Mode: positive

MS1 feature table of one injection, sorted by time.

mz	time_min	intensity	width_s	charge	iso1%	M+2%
619.596	16.89	4.2e1	8	-	-	-
441.304	16.89	4.1e1	7	-	-	-
553.541	16.89	3.7e1	5	-	-	-
229.142	16.89	3.5e1	20	-	-	-
471.322	16.89	2.4e1	3	-	-	-
545.474	16.89	2.0e1	9	-	-	-
765.491	16.89	1.5e1	3	-	-	-
429.300	16.89	1.4e1	3	-	-	-
455.280	16.89	1.1e1	5	-	-	-
538.530	16.90	5.5e1	14	-	-	-
581.580	16.90	5.2e1	14	-	-	-
595.586	16.90	4.1e1	6	-	-	-
583.587	16.90	3.5e1	5	-	-	-
534.491	16.90	3.3e1	3	-	-	-
690.668	16.90	4.0e1	5	-	-	-
617.572	16.90	3.7e1	13	-	-	-
601.536	16.90	3.1e1	20	-	-	-
512.510	16.90	2.2e1	5	-	-	-
521.473	16.90	1.7e1	3	-	-	-
508.934	16.90	1.6e1	4	-	-	-
564.184	16.90	1.3e1	4	-	-	-
635.620	16.91	4.8e1	4	-	-	-
552.549	16.91	4.8e1	5	-	-	-
706.680	16.91	4.4e1	6	-	-	-
627.564	16.91	3.4e1	12	-	-	-
563.520	16.91	3.3e1	7	-	-	-
362.928	16.91	2.8e1	7	-	-	-
525.510	16.91	2.6e1	5	-	-	-
703.690	16.91	2.4e1	8	-	-	-
575.408	16.91	1.9e1	5	-	-	-
650.654	16.92	5.2e1	5	-	-	-
427.282	16.92	4.5e1	5	-	-	-
550.531	16.92	4.4e1	8	-	-	-
540.546	16.92	4.4e1	5	-	-	-
623.626	16.92	3.9e1	14	-	-	-
722.674	16.92	3.1e1	5	-	-	-
565.550	16.92	3.0e1	7	-	-	-
493.442	16.92	1.8e1	8	-	-	-
496.484	16.92	1.8e1	6	-	-	-
537.169	16.93	5.7e1	6	-	-	-
